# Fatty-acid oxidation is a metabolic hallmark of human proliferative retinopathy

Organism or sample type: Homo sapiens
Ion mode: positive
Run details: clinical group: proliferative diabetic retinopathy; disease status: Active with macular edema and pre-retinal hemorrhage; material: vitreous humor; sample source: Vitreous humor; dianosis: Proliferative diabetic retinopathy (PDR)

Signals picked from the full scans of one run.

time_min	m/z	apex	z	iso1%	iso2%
0.35	81.070	1.2e6	-	-	-
0.36	100.112	3.3e6	-	-	-
0.39	198.185	3.8e6	-	-	-
0.48	198.185	4.0e6	-	-	-
0.48	114.091	1.7e6	-	-	-
0.50	74.096	3.5e6	-	-	-
0.58	74.096	2.5e6	-	-	-
0.58	124.087	1.4e6	-	-	-
0.58	83.060	1.4e6	-	-	-
0.65	140.107	1.3e6	-	-	-
0.66	114.091	1.5e6	-	-	-
0.69	124.087	1.5e6	-	-	-
0.70	114.091	1.5e6	-	-	-
0.76	83.060	1.4e6	-	-	-
0.82	158.027	2.2e6	-	-	-
0.82	124.087	1.8e6	-	-	-
0.82	114.091	1.5e6	-	-	-
0.86	140.107	1.3e6	-	-	-
0.89	158.027	2.2e6	-	-	-
0.92	114.091	1.3e6	-	-	-
0.99	124.087	1.9e6	-	-	-
1.01	158.027	2.3e6	-	-	-
1.06	124.087	2.0e6	-	-	-
1.06	83.060	1.5e6	-	-	-
1.10	114.091	1.3e6	-	-	-
1.19	158.027	2.5e6	-	-	-
1.23	140.107	1.3e6	-	-	-
1.26	83.060	1.5e6	-	-	-
1.29	158.027	2.2e6	-	-	-
1.42	158.027	2.4e6	-	-	-
1.42	124.087	1.9e6	-	-	-
1.57	124.087	2.3e6	1	5	-
1.58	158.027	2.3e6	-	-	-
1.58	369.351	5.5e6	1	28	4
1.60	219.174	1.9e6	-	-	-
1.62	610.184	1.8e6	1	46	27
1.63	219.174	3.1e6	1	15	-
1.64	536.165	7.4e6	1	41	23
1.64	663.453	5.2e6	1	44	9
1.64	621.310	2.9e6	1	34	6
1.65	628.194	1.4e6	1	43	29
1.65	223.063	1.2e6	1	7	-
1.66	371.101	4.5e6	1	21	14
1.67	637.305	1.4e7	1	36	6
1.67	391.284	7.0e6	1	23	3
1.67	654.331	6.7e6	1	32	7
1.67	223.063	1.5e6	1	6	-
1.67	445.120	1.5e6	1	28	19
1.69	363.253	2.1e6	1	20	-
1.70	315.253	4.8e7	1	20	1
1.70	259.190	7.7e6	1	13	-
1.70	241.180	4.0e6	1	12	-
1.70	332.279	2.8e6	1	18	-
1.70	185.117	2.4e6	1	10	-
1.71	139.112	2.0e6	1	8	-
1.71	172.115	1.9e6	1	9	4
1.72	149.023	3.1e7	1	10	-
1.72	584.263	1.8e6	-	-	-
1.72	281.247	1.5e6	1	18	-
1.72	299.139	1.4e6	1	14	-
1.72	585.270	2.5e6	1	30	6
1.73	279.159	1.9e7	1	16	1
1.73	484.254	1.2e7	1	24	4
1.73	205.086	8.2e6	1	13	-
1.73	111.117	2.5e6	1	9	-
1.73	506.238	2.3e6	1	29	-
1.73	395.206	1.5e6	1	23	8
1.74	149.023	3.7e7	1	9	-
1.74	163.075	5.7e6	1	10	-
1.74	199.169	2.7e6	1	13	-
1.76	531.408	2.8e6	1	33	5
1.77	269.099	6.5e6	1	16	4
1.77	249.185	3.2e6	1	15	-
1.77	269.247	1.4e6	1	17	-
1.78	123.080	1.5e6	-	-	-
1.78	442.171	1.2e6	1	22	-
1.79	413.217	2.0e6	1	23	-
1.79	295.227	1.7e6	1	17	-
1.79	502.243	1.5e6	1	26	-
1.81	123.080	2.1e6	-	-	-
1.82	277.128	3.2e6	1	10	-
1.82	203.091	2.7e6	1	9	-
1.82	157.050	2.6e6	1	5	-
1.84	334.186	1.5e6	1	15	-
1.85	123.080	3.1e6	-	-	-
1.86	98.984	3.3e6	-	-	-
1.86	174.149	1.3e6	1	10	-
1.87	267.172	1.7e7	1	12	2
1.87	211.109	5.0e6	1	8	-
1.87	155.047	2.0e6	-	-	-
1.87	318.191	1.7e6	1	14	-
1.87	113.060	1.6e6	1	6	-
1.89	123.080	3.5e6	-	-	-
1.91	91.054	6.3e6	1	6	-
1.91	163.075	2.5e6	1	10	-
1.91	120.089	1.9e6	1	7	-
1.92	119.085	3.5e7	1	9	-
1.92	214.089	1.6e7	-	-	-
1.92	399.250	8.1e7	1	20	2
1.92	460.269	7.7e6	1	26	5
1.92	212.020	2.7e6	1	10	9
1.92	299.162	1.5e6	1	13	-
1.93	415.211	2.3e8	1	27	3
1.93	432.238	3.3e7	1	25	3
1.93	281.138	1.2e7	1	13	-
1.93	135.080	1.1e7	1	8	-
1.93	437.193	5.8e6	1	30	4
1.93	397.201	3.2e6	1	30	-
1.93	295.118	3.1e6	1	20	-
1.93	453.167	2.5e6	1	29	8
1.93	163.075	2.5e6	1	10	7
1.93	107.085	1.8e6	1	10	-
1.95	338.341	1.7e7	1	21	2
1.95	387.193	2.3e6	1	25	-
1.96	226.180	2.0e7	1	12	-
1.96	228.196	1.6e7	1	14	1
1.96	244.191	7.0e6	1	12	-
1.96	198.185	5.5e6	-	-	-
1.96	209.153	5.0e6	1	12	-
1.96	208.169	4.9e6	1	13	-
1.96	383.327	4.2e6	1	23	-
1.96	191.143	2.8e6	1	14	-
1.96	285.094	2.7e6	1	19	-
1.96	173.132	2.4e6	1	11	-
1.96	211.169	1.6e6	-	-	-
1.96	193.159	1.6e6	1	13	-
1.97	123.080	3.4e6	-	-	-
1.97	290.160	1.8e6	1	15	-
1.97	284.295	1.6e6	1	19	-
1.98	119.085	9.5e6	-	-	-
1.98	217.107	2.2e6	1	11	-
1.99	265.003	2.7e6	-	-	-
1.99	399.322	2.3e6	1	21	-
2.00	192.138	1.6e6	1	12	-
2.01	115.112	1.4e7	1	7	-
2.01	354.336	8.5e6	1	22	2
2.01	336.326	3.5e6	1	24	-
2.01	156.138	2.1e6	1	8	-
2.02	191.164	3.4e7	1	11	-
2.02	173.154	5.6e6	1	10	-
2.02	373.201	3.8e6	1	19	-
2.02	117.091	3.7e6	1	6	-
2.02	213.146	2.1e6	1	9	-
2.02	100.076	1.9e6	-	-	-
2.02	393.207	1.7e6	1	18	-
2.03	158.154	8.5e6	1	10	-
2.03	249.206	2.5e6	1	12	-
2.03	352.321	1.7e6	1	18	-
2.04	225.196	6.8e6	1	12	-
2.04	170.117	1.8e6	1	9	-
2.05	169.086	4.3e6	1	9	-
2.05	583.255	4.0e6	1	32	6
2.05	153.091	1.9e6	1	10	-
2.05	172.133	1.6e6	1	9	-
2.05	109.065	1.3e6	-	-	-
2.06	228.196	1.0e8	1	13	1
2.06	226.180	2.7e7	1	13	2
2.06	199.180	1.3e7	1	10	-
2.06	193.159	1.2e7	1	13	-
2.06	211.169	1.1e7	1	13	-
2.06	244.191	1.0e7	1	14	-
2.06	123.080	8.0e6	1	8	-
2.06	175.148	6.5e6	1	12	-
2.06	199.046	5.9e6	1	6	-
2.06	256.227	5.5e6	1	16	-
2.06	200.201	5.5e6	1	11	-
2.06	299.139	3.8e6	1	15	-
2.06	109.101	3.1e6	1	6	-
2.06	97.065	2.6e6	1	7	-
2.06	155.107	2.5e6	1	8	-
2.06	183.102	2.4e6	1	9	-
2.06	214.180	2.2e6	1	11	-
2.06	115.075	2.2e6	-	-	-
2.06	137.096	2.2e6	-	-	-
2.06	301.118	2.1e6	1	15	-
2.06	121.101	2.1e6	1	10	-
2.06	95.085	2.0e6	-	-	-
2.06	437.374	2.0e6	1	44	-
2.06	139.075	1.9e6	1	8	-
2.06	254.211	1.9e6	-	-	-
2.06	298.274	1.8e6	-	-	-
2.06	315.134	1.8e6	1	18	-
2.06	141.091	1.7e6	1	9	-
2.06	111.080	1.7e6	1	6	-
2.06	181.026	1.7e6	-	-	-
2.06	212.164	1.7e6	-	-	-
2.06	183.078	1.6e6	-	-	-
2.06	208.170	1.5e6	-	-	-
2.06	372.347	1.5e6	1	26	-
2.06	280.263	1.5e6	-	-	-
2.06	526.431	1.4e6	1	37	-
2.06	139.112	1.4e6	-	-	-
2.06	167.107	1.3e6	1	11	-
2.06	570.458	1.2e6	1	28	-
2.06	171.149	5.6e6	-	-	-
2.06	242.211	3.9e6	1	15	-
2.06	200.164	2.0e6	1	9	-
2.08	140.107	3.6e6	1	8	-
2.08	83.060	2.0e6	-	-	-
2.09	214.089	2.8e7	-	-	-
2.09	158.027	5.5e6	1	6	4
2.09	156.040	4.3e6	-	-	-
2.13	231.072	4.0e6	1	6	-
2.14	188.066	5.8e6	1	5	-
2.26	198.185	2.9e6	-	-	-
2.39	158.027	2.6e6	-	-	-
2.41	124.087	1.2e7	1	6	-
2.44	228.196	8.9e7	1	14	1
2.44	193.159	9.5e6	1	12	-
2.44	211.169	8.9e6	1	14	-
2.44	199.180	6.3e6	1	12	-
2.44	175.148	5.5e6	1	12	-
2.44	256.227	3.6e6	1	15	-
2.45	214.180	1.9e6	1	10	-
2.45	109.101	1.4e6	-	-	-
2.45	372.347	1.2e6	1	20	-
2.46	226.180	2.2e7	1	14	3
2.46	244.191	8.4e6	1	14	-
2.47	198.185	4.8e6	-	-	-
2.47	200.164	3.2e6	1	10	-
2.47	188.067	5.9e6	1	6	-
2.47	231.072	4.4e6	1	8	-
2.47	156.040	3.2e6	1	5	-
2.47	212.164	1.8e6	1	11	-
2.47	199.046	1.8e6	1	6	-
2.54	156.102	1.6e6	1	7	-
2.57	141.041	1.9e6	1	4	-
2.58	172.133	4.8e6	1	10	-
2.59	155.107	2.8e6	1	9	-
2.59	109.101	1.7e6	1	7	-
2.65	171.149	2.0e7	1	10	-
2.67	100.076	2.1e6	-	-	-
2.69	124.087	1.5e6	-	-	-
2.72	170.118	1.6e6	-	-	-
2.74	100.076	4.2e6	1	5	-
2.79	100.076	3.7e6	-	-	-
2.95	124.087	1.7e6	-	-	-
3.01	113.034	4.4e6	-	-	-
3.02	195.088	1.2e6	1	8	-
3.08	151.006	2.9e6	-	-	-
3.10	113.035	5.7e6	-	-	-
3.11	198.185	2.9e6	-	-	-
3.13	151.006	3.1e6	-	-	-
3.15	113.034	6.2e6	-	-	-
3.16	223.027	1.3e6	-	-	-
3.22	113.035	6.6e6	-	-	-
3.25	220.118	3.6e6	1	9	-
3.26	113.034	6.7e6	1	4	1
3.34	181.072	2.2e6	-	-	-
3.62	198.185	2.8e6	-	-	-
3.65	214.090	1.3e7	-	-	-
3.65	228.196	1.3e6	-	-	-
3.68	616.177	3.9e6	1	37	6
3.68	114.091	1.5e6	1	6	-
3.70	115.050	1.7e6	1	4	-
3.70	214.090	1.2e7	-	-	-
3.79	198.185	2.8e6	-	-	-
3.91	151.096	2.4e6	-	-	-
3.96	151.096	2.9e6	-	-	-
4.01	151.096	3.0e6	1	6	-
4.04	211.189	2.6e6	1	10	-
4.14	155.045	1.8e6	-	-	-
4.15	245.077	7.4e6	1	10	1
4.15	209.056	5.3e6	1	11	1
4.16	140.107	2.3e6	-	-	-
4.18	169.036	7.0e6	-	-	-
4.19	179.045	1.3e6	1	9	-
4.23	169.036	3.0e7	-	-	-
4.24	158.027	4.1e6	-	-	-
4.30	169.036	3.1e7	1	0	1
4.32	170.039	1.6e6	-	-	-
4.36	158.027	5.3e6	-	-	-
4.40	130.159	3.4e6	-	-	-
4.40	153.066	3.0e6	-	-	-
4.44	100.076	2.3e6	1	5	-
4.45	130.159	7.0e6	-	-	-
4.45	140.107	3.4e6	-	-	-
4.47	141.000	1.7e6	-	-	-
4.56	130.159	1.1e7	-	-	-
4.56	85.028	2.6e6	-	-	-
4.59	139.050	1.6e6	1	6	-
4.61	130.159	1.6e7	1	10	-
4.62	130.050	3.6e6	-	-	-
4.62	332.331	1.5e6	1	23	-
4.63	130.159	1.9e7	1	9	-
4.63	140.107	4.3e6	1	9	-
4.63	127.039	2.0e6	1	6	-
4.63	97.028	1.6e6	1	5	-
4.63	145.049	1.6e6	1	6	-
4.65	85.028	3.6e6	1	4	-
4.65	74.096	2.5e6	-	-	-
4.66	126.022	2.5e6	-	-	-
4.66	198.097	2.3e6	-	-	-
4.66	276.075	2.3e6	-	-	-
4.66	162.076	1.7e6	-	-	-
4.66	130.050	4.0e6	1	5	-
4.67	265.118	2.1e7	1	14	1
4.67	141.000	2.2e6	-	-	-
4.68	83.060	2.2e6	-	-	-
4.69	198.185	2.9e6	-	-	-
4.70	214.090	3.9e7	1	11	-
4.70	158.027	7.8e6	-	-	-
4.70	141.000	2.5e6	-	-	-
4.72	144.065	2.3e6	-	-	-
4.72	85.028	1.7e6	-	-	-
4.74	180.065	1.6e7	1	9	-
4.76	97.028	1.3e6	-	-	-
4.77	85.028	2.8e6	-	-	-
4.77	118.065	2.2e6	1	10	-
4.78	216.085	1.7e6	-	-	-
4.79	158.027	7.8e6	-	-	-
4.79	144.065	5.7e6	-	-	-
4.79	130.159	2.3e6	-	-	-
4.82	85.028	3.1e6	-	-	-
4.82	137.046	1.2e6	-	-	-
4.84	144.065	6.2e6	1	6	-
4.85	203.052	2.1e7	1	7	-
4.85	137.046	8.6e6	-	-	-
4.85	198.097	6.7e6	-	-	-
4.85	180.086	4.6e6	1	6	-
4.85	85.028	3.4e6	-	-	-
4.85	145.049	2.6e6	1	7	-
4.85	127.039	1.8e6	1	5	-
4.85	97.028	1.6e6	1	5	-
4.86	110.020	1.3e6	-	-	-
4.89	130.159	3.0e6	-	-	-
4.90	137.046	2.4e7	1	5	-
4.90	159.028	1.8e6	1	7	-
4.92	144.982	1.9e6	-	-	-
4.93	271.092	2.6e6	1	11	-
4.93	141.000	2.3e6	-	-	-
4.95	158.027	7.5e6	1	13	-
4.95	263.074	1.2e6	1	8	-
5.00	118.065	1.9e6	-	-	-
5.02	130.159	3.8e6	-	-	-
5.02	83.060	2.4e6	-	-	-
5.07	144.982	2.5e6	1	4	47
5.07	141.000	2.1e6	-	-	-
5.08	268.104	1.6e6	1	9	-
5.09	130.159	3.7e6	-	-	-
5.09	153.066	3.0e6	1	6	-
5.09	118.065	1.9e6	-	-	-
5.10	158.027	7.1e6	-	-	-
5.10	198.185	3.2e6	-	-	-
5.10	83.060	1.9e6	-	-	-
5.13	193.097	6.4e6	1	10	-
5.14	158.027	7.0e6	-	-	-
5.15	141.000	2.0e6	-	-	-
5.20	130.159	4.0e6	-	-	-
5.20	141.959	1.9e6	-	-	-
5.22	177.102	5.5e7	1	0	-
5.22	178.105	5.9e6	1	4	-
5.26	201.984	1.8e6	-	-	-
5.34	141.000	1.8e6	-	-	-
5.35	205.068	1.8e6	-	-	-
5.36	227.175	3.8e7	1	13	-
5.37	130.159	3.5e6	-	-	-
5.38	141.959	3.4e6	-	-	-
5.39	209.165	1.9e6	1	11	-
5.40	130.159	3.5e6	-	-	-
5.40	550.628	1.3e6	1	41	9
5.41	227.175	1.3e8	1	13	1
5.41	249.157	1.7e6	1	11	3
5.42	130.159	3.4e6	-	-	-
5.43	182.985	1.3e7	1	5	-
5.43	141.959	8.1e6	1	3	3
5.43	110.020	4.5e6	-	-	-
5.43	98.512	3.2e6	-	-	-
5.43	144.982	2.4e6	-	-	-
5.43	172.956	2.4e6	1	5	30
5.43	138.995	1.9e6	1	3	11
5.45	158.027	5.5e6	-	-	-
5.48	141.000	1.7e6	-	-	-
5.49	110.020	2.2e6	-	-	-
5.50	130.159	3.2e6	-	-	-
5.52	205.068	7.4e6	-	-	-
5.60	74.096	1.4e6	-	-	-
5.61	198.185	3.1e6	-	-	-
5.61	130.159	2.9e6	-	-	-
5.66	182.985	8.5e6	1	2	-
5.66	158.027	5.2e6	-	-	-
5.66	172.956	1.4e6	-	-	-
5.67	140.107	2.2e6	-	-	-
5.68	110.020	2.8e6	-	-	-
5.68	98.512	1.9e6	-	-	-
5.69	299.162	5.4e6	-	-	-
5.70	158.027	4.8e6	-	-	-
5.72	299.162	1.8e7	1	13	1
5.72	585.271	2.1e6	1	36	6
5.75	473.173	3.4e7	1	24	3
5.75	453.167	2.1e7	1	24	3
5.75	435.157	1.2e7	1	24	3
5.75	185.128	3.8e6	-	-	-
5.75	355.190	2.8e6	1	22	3
5.75	337.180	1.6e6	1	23	4
5.75	74.096	1.5e6	-	-	-
5.77	141.000	1.4e6	-	-	-
5.78	342.139	1.4e6	1	13	-
5.79	130.159	3.1e6	-	-	-
5.82	368.425	1.5e6	1	24	4
